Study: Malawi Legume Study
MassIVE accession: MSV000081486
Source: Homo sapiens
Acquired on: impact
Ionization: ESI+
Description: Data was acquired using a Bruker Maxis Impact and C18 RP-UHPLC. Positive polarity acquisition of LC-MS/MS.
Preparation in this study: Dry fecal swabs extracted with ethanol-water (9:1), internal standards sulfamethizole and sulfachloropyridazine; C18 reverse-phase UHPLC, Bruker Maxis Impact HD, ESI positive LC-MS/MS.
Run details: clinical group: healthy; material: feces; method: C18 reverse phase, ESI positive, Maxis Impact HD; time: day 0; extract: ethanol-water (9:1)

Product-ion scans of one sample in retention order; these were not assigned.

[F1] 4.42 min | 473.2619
> 95.0833 4;
> 121.1034 4;
> 134.0633 4;
> 149.1332 11;
> 161.1313 9;
> 161.9784 4;
> 174.1292 5;
> 191.1432 4;
> 195.1408 4;
> 220.2361 5;
> 242.9785 4;
> 275.2048 11;
> 276.2071 6;
> 339.2665 8;
> 345.0854 4;
> 357.2076 6;
> 357.2805 100;
> 358.2830 31;
> 359.2863 6;
> 359.3257 4;
> 372.2631 4;
> 375.1884 6;
> 375.2967 17;
> 376.2957 7;
> 388.8984 4;
> 413.2692 4;
> 431.2739 4;
> 471.2386 7

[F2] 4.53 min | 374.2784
> 119.0873 4;
> 133.1007 7;
> 145.1008 6;
> 147.1154 4;
> 157.1016 4;
> 159.1161 6;
> 161.1322 3;
> 171.1150 3;
> 185.1318 5;
> 195.1358 3;
> 199.1509 5;
> 207.1387 3;
> 213.1648 7;
> 227.1426 3;
> 227.1818 5;
> 239.1818 10;
> 245.1551 9;
> 247.1670 4;
> 254.2031 7;
> 255.2100 4;
> 259.1704 4;
> 261.1864 5;
> 273.1842 5;
> 337.2544 5;
> 355.2649 100;
> 356.2672 29;
> 357.2717 3;
> 374.2778 13

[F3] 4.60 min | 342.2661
> 85.0284 28;
> 121.0995 7;
> 135.0426 7;
> 135.1084 11;
> 145.0552 14;
> 157.0983 7;
> 163.0734 15;
> 163.1460 16;
> 206.1219 10;
> 229.8873 9;
> 232.9090 7;
> 240.2355 37;
> 241.2348 15;
> 264.1451 11;
> 269.0843 7;
> 270.1412 9;
> 289.1124 14;
> 291.1599 11;
> 294.0033 8;
> 299.1417 9;
> 304.1269 8;
> 305.1467 8;
> 313.1050 8;
> 321.6515 13;
> 322.3250 10;
> 333.1576 10;
> 340.1953 9;
> 342.2686 100

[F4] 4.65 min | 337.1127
> 117.9989 23;
> 124.0413 32;
> 136.0996 27;
> 143.0493 19;
> 180.1017 100;
> 183.0733 19;
> 186.9575 27;
> 187.0256 38;
> 187.1543 20;
> 207.0443 24;
> 212.0546 26;
> 223.0493 23;
> 228.9435 27;
> 243.9966 29;
> 264.9267 26;
> 267.1827 20;
> 277.9367 24;
> 284.0932 23;
> 288.9309 21;
> 298.1004 26;
> 301.1320 38;
> 301.1738 27;
> 304.1890 46;
> 305.1639 23;
> 313.1153 27;
> 314.0100 22;
> 315.1369 91;
> 329.9093 21

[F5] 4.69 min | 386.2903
> 85.0258 8;
> 86.0305 7;
> 95.0855 7;
> 99.1207 13;
> 137.0961 7;
> 143.0054 7;
> 145.0995 10;
> 165.1623 8;
> 189.0099 10;
> 212.9757 9;
> 237.1501 7;
> 243.1123 8;
> 267.9679 7;
> 283.2011 7;
> 284.0845 10;
> 304.0854 9;
> 310.9732 7;
> 322.0826 7;
> 323.0504 6;
> 333.2906 11;
> 344.2074 11;
> 347.1436 8;
> 351.0628 8;
> 353.9846 8;
> 361.1045 10;
> 367.7478 9;
> 369.2391 13;
> 386.2951 100

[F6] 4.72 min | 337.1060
> 83.0500 4;
> 99.9826 6;
> 121.0880 3;
> 127.0423 4;
> 149.1306 3;
> 180.0995 15;
> 182.1074 5;
> 196.0665 6;
> 222.0408 7;
> 224.0568 4;
> 257.9984 4;
> 261.1061 7;
> 276.9478 6;
> 277.9899 3;
> 281.1073 4;
> 281.7102 4;
> 283.0499 7;
> 291.0213 5;
> 292.1402 5;
> 296.1648 3;
> 301.1563 4;
> 302.0954 4;
> 303.1668 6;
> 315.1393 12;
> 316.1464 10;
> 321.0122 4;
> 323.7439 6;
> 337.1073 100

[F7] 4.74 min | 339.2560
> 85.0259 7;
> 122.0964 4;
> 135.0631 6;
> 137.1273 4;
> 138.0233 6;
> 144.0010 5;
> 153.0671 8;
> 175.0362 4;
> 180.1105 6;
> 186.1331 5;
> 200.8905 6;
> 210.0966 6;
> 238.0201 9;
> 240.9436 5;
> 248.9531 7;
> 253.1222 6;
> 262.9643 7;
> 282.0818 5;
> 303.1697 5;
> 304.1922 6;
> 307.0493 5;
> 312.9062 4;
> 314.0184 5;
> 314.2121 5;
> 316.1443 5;
> 336.9929 4;
> 337.0338 5;
> 337.1068 100

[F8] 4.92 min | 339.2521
> 90.9773 2;
> 140.0038 2;
> 156.1393 2;
> 163.1070 2;
> 171.0378 2;
> 204.9360 3;
> 205.0799 3;
> 227.0573 2;
> 231.0448 3;
> 232.0658 3;
> 233.7646 2;
> 235.0575 2;
> 245.1044 3;
> 265.1064 2;
> 276.9809 2;
> 308.0357 2;
> 317.1489 2;
> 317.1867 2;
> 317.2338 2;
> 321.1768 2;
> 324.2324 2;
> 325.0784 2;
> 329.1053 2;
> 329.1506 2;
> 332.2235 2;
> 337.0467 2;
> 337.1040 55;
> 339.2542 100

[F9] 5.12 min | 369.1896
> 83.0850 17;
> 85.0279 42;
> 99.9792 10;
> 123.1187 11;
> 132.0152 12;
> 161.1024 14;
> 180.1154 11;
> 208.1432 11;
> 209.2001 13;
> 221.1189 13;
> 233.1217 13;
> 247.9324 11;
> 257.1442 12;
> 263.2575 15;
> 265.1516 33;
> 277.9688 12;
> 283.1635 17;
> 284.1479 10;
> 298.2671 12;
> 304.2346 22;
> 317.1259 13;
> 323.1919 14;
> 327.0051 14;
> 337.2735 13;
> 341.2017 23;
> 343.0238 11;
> 367.2412 21;
> 369.1946 100

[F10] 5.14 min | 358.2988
> 85.0245 8;
> 116.9914 13;
> 117.9950 7;
> 124.1219 6;
> 180.9312 7;
> 180.9833 8;
> 201.0749 7;
> 210.9580 11;
> 211.0078 8;
> 218.0193 6;
> 221.0366 6;
> 242.0661 9;
> 248.0374 9;
> 251.1120 6;
> 298.1401 7;
> 300.2231 11;
> 300.9707 9;
> 303.1993 8;
> 314.9464 7;
> 315.0522 12;
> 316.9914 10;
> 323.1489 7;
> 324.0183 9;
> 332.2448 12;
> 334.8393 9;
> 340.2255 6;
> 340.6818 10;
> 358.2950 100

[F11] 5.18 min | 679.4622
> 115.9611 1;
> 116.0598 1;
> 120.0816 2;
> 218.0758 1;
> 260.0922 1;
> 266.1871 1;
> 326.8148 1;
> 341.1303 1;
> 351.0900 1;
> 354.1107 1;
> 442.2673 1;
> 453.2343 2;
> 473.0617 1;
> 491.1588 1;
> 491.9965 2;
> 516.1450 2;
> 526.1615 1;
> 567.3251 2;
> 580.8901 1;
> 586.8173 1;
> 602.3292 1;
> 637.9510 1;
> 640.1580 1;
> 651.2289 2;
> 659.1367 1;
> 671.7669 1;
> 677.4442 2;
> 679.4634 100

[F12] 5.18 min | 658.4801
> 99.0843 10;
> 117.0686 18;
> 117.0906 100;
> 135.0799 15;
> 151.1160 11;
> 175.1362 53;
> 176.1390 16;
> 211.1294 13;
> 233.0853 12;
> 233.1782 22;
> 244.2882 9;
> 267.1809 15;
> 329.1511 12;
> 355.7433 12;
> 405.1477 10;
> 412.7324 9;
> 434.2146 9;
> 465.3432 14;
> 493.2522 14;
> 504.2894 12;
> 520.0343 14;
> 520.5500 11;
> 588.0000 9;
> 592.1458 11;
> 598.2493 14;
> 617.3140 13;
> 618.8684 12;
> 656.0748 11

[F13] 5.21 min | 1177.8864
> 339.2694 2;
> 357.2804 100;
> 358.2845 25;
> 359.2860 2;
> 375.2919 10;
> 376.2918 2;
> 393.3020 2;
> 785.5931 28;
> 786.5975 14;
> 787.5990 3

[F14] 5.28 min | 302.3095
> 81.0669 7;
> 88.0773 12;
> 102.0546 6;
> 141.1077 12;
> 144.9986 8;
> 169.0871 6;
> 183.1303 6;
> 195.1436 7;
> 205.0419 8;
> 210.0125 7;
> 219.0252 10;
> 229.0775 7;
> 236.8984 7;
> 239.0625 9;
> 246.9229 7;
> 255.0399 9;
> 256.8847 10;
> 261.1083 11;
> 284.2961 10;
> 285.1958 9;
> 289.9693 11;
> 293.1016 11;
> 300.2495 6;
> 302.3054 100

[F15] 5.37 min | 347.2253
> 77.0062 100;
> 97.0287 38;
> 101.0563 56;
> 116.0690 44;
> 123.1205 36;
> 165.0972 51;
> 193.0421 28;
> 215.0222 31;
> 222.2298 31;
> 229.0189 31;
> 233.9754 54;
> 237.9956 43;
> 261.1583 36;
> 269.0216 28;
> 287.1490 30;
> 295.3014 28;
> 297.1521 26;
> 302.9275 36;
> 306.1834 33;
> 307.6636 39;
> 308.1775 31;
> 313.9971 26;
> 317.0519 38

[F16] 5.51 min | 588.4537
> 171.1040 3;
> 214.1249 10;
> 304.2185 18;
> 304.7196 7;
> 307.2260 100;
> 308.2288 9;
> 446.3372 30;
> 446.8379 16;
> 447.3419 4

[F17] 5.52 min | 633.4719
> 307.1645 3;
> 307.2252 100;
> 308.2289 17;
> 309.2350 3;
> 325.2223 5;
> 325.7245 3;
> 346.2307 3;
> 347.2188 3;
> 349.1748 3;
> 349.2372 100;
> 350.2406 25;
> 383.2120 3;
> 467.3405 8;
> 467.8468 8;
> 488.3449 4;
> 488.8429 2

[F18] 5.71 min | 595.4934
> 172.1136 3;
> 181.1183 3;
> 306.2342 16;
> 306.7357 8;
> 309.2421 100;
> 310.2459 18;
> 311.2475 2;
> 449.3606 15;
> 449.8626 9;
> 450.3634 5

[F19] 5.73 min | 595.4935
> 172.1142 3;
> 181.1189 2;
> 306.2339 18;
> 306.7369 6;
> 309.2421 100;
> 310.2449 18;
> 311.2471 2;
> 449.3615 18;
> 449.8637 8;
> 450.3647 4

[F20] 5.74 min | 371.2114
> 85.0302 56;
> 86.0323 9;
> 86.9164 10;
> 98.9759 11;
> 125.0904 8;
> 133.0167 8;
> 149.0961 8;
> 151.0793 9;
> 200.0976 8;
> 211.2067 12;
> 216.2147 8;
> 228.2864 8;
> 231.0564 8;
> 267.1636 62;
> 285.1756 25;
> 286.1761 9;
> 289.1877 10;
> 297.9948 9;
> 309.2375 13;
> 310.2348 10;
> 313.2378 14;
> 319.2029 10;
> 337.0839 7;
> 338.6646 9;
> 343.2095 19;
> 343.2332 19;
> 352.3175 7;
> 371.2111 100

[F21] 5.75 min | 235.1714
> 79.0538 4;
> 93.0688 4;
> 121.1058 6;
> 123.0442 5;
> 135.1007 4;
> 138.1362 3;
> 151.0329 3;
> 178.1634 3;
> 179.1134 4;
> 187.1103 3;
> 213.9074 4;
> 223.0626 4;
> 233.2282 7;
> 235.1725 100

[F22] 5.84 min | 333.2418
> 97.0995 6;
> 102.9708 5;
> 105.0354 9;
> 113.1337 8;
> 115.0724 6;
> 135.0817 6;
> 149.0626 17;
> 161.0127 10;
> 163.0763 5;
> 176.9268 6;
> 215.0228 6;
> 216.0295 6;
> 217.1305 7;
> 227.1126 6;
> 242.1517 6;
> 257.1807 5;
> 271.2310 8;
> 273.1038 8;
> 285.9944 6;
> 298.9863 12;
> 299.0584 9;
> 314.9720 11;
> 319.3229 6;
> 319.6990 8;
> 323.7041 9;
> 331.2061 6;
> 331.3502 9;
> 333.2425 100

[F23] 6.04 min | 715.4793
> 115.0785 3;
> 169.1311 2;
> 202.9466 2;
> 217.0486 3;
> 226.0535 2;
> 243.2352 3;
> 271.1360 2;
> 306.2675 2;
> 329.2108 4;
> 330.1487 3;
> 334.1014 3;
> 349.2400 22;
> 350.1898 3;
> 350.2450 5;
> 389.2308 100;
> 389.3198 2;
> 390.2298 23;
> 391.1725 3;
> 392.2286 2;
> 417.9801 3;
> 451.6944 2;
> 589.1300 3;
> 601.1724 2;
> 614.1174 2;
> 651.3473 3;
> 677.4869 3;
> 696.4003 3;
> 713.4391 2

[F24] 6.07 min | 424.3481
> 74.9324 7;
> 81.0671 7;
> 85.0277 21;
> 91.0521 7;
> 107.0897 7;
> 133.1004 11;
> 136.9179 7;
> 144.1105 12;
> 158.9997 10;
> 187.0285 9;
> 208.1524 8;
> 215.0496 7;
> 223.0142 7;
> 245.2325 8;
> 251.0413 8;
> 252.2542 9;
> 255.0980 17;
> 321.1764 7;
> 323.2126 7;
> 331.2113 7;
> 353.1955 7;
> 361.1889 7;
> 373.2758 7;
> 387.2096 8;
> 391.2614 8;
> 393.0530 9;
> 406.3365 7;
> 424.3456 100

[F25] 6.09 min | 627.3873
> 81.0370 3;
> 227.0819 2;
> 245.0901 2;
> 300.7921 3;
> 301.0843 3;
> 301.1425 100;
> 301.3321 5;
> 302.1083 4;
> 302.1435 27;
> 323.6943 2;
> 342.1670 3;
> 349.2368 91;
> 350.2365 19;
> 351.2336 2;
> 365.2032 2;
> 432.3058 3;
> 448.1199 2;
> 542.3638 3;
> 546.6265 2;
> 557.2947 2;
> 568.0868 2;
> 592.0671 2;
> 593.1531 2;
> 594.2304 2;
> 607.1257 2;
> 623.3225 2;
> 624.0281 4

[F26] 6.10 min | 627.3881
> 119.0864 2;
> 194.9730 2;
> 211.1077 2;
> 212.9565 2;
> 301.1430 100;
> 302.1470 24;
> 307.1357 2;
> 319.1573 2;
> 349.1707 2;
> 349.2372 100;
> 350.2352 12;
> 389.6646 2;
> 421.6666 2;
> 441.1489 3;
> 461.7691 2;
> 509.3647 2;
> 542.3262 2;
> 557.8044 2

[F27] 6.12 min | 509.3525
> 120.0273 5;
> 142.0281 4;
> 143.0014 2;
> 192.1104 10;
> 201.1182 4;
> 256.1324 5;
> 258.1321 2;
> 265.1457 3;
> 307.1585 3;
> 323.1946 2;
> 346.2294 100;
> 346.7313 38;
> 347.2367 13;
> 347.7314 4;
> 348.2275 3;
> 365.2089 3;
> 366.7433 5;
> 425.2222 3;
> 509.3555 5

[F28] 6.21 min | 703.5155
> 184.0777 6;
> 335.2562 23;
> 336.2680 9;
> 337.1057 25;
> 337.2318 2;
> 338.0923 2;
> 391.1562 3;
> 391.2470 100;
> 392.2507 14;
> 393.2543 5

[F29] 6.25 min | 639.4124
> 129.0678 6;
> 135.1192 5;
> 156.0754 5;
> 181.0098 5;
> 193.8928 5;
> 197.0959 5;
> 259.8346 5;
> 264.9548 6;
> 289.0318 5;
> 297.1628 4;
> 321.1696 5;
> 340.1646 5;
> 358.1924 5;
> 372.0512 5;
> 400.9274 7;
> 451.7837 8;
> 455.3169 5;
> 456.3213 5;
> 470.7488 5;
> 477.7375 5;
> 504.8603 5;
> 553.2885 7;
> 559.3802 7;
> 560.3456 8;
> 572.9939 5;
> 626.6060 8;
> 637.3424 6;
> 639.4092 100

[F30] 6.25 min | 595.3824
> 142.0603 5;
> 155.0114 5;
> 184.9992 7;
> 207.0856 6;
> 215.0280 4;
> 243.1003 7;
> 243.1232 4;
> 251.0824 4;
> 303.1659 5;
> 309.2437 4;
> 336.9078 5;
> 351.2410 4;
> 402.8966 5;
> 443.6883 5;
> 444.7651 4;
> 456.9280 5;
> 466.0298 5;
> 470.1888 5;
> 475.1825 4;
> 509.2673 7;
> 529.1667 5;
> 531.5923 9;
> 536.1030 5;
> 553.0065 4;
> 571.3065 7;
> 573.0217 5;
> 593.3561 5;
> 595.3798 100
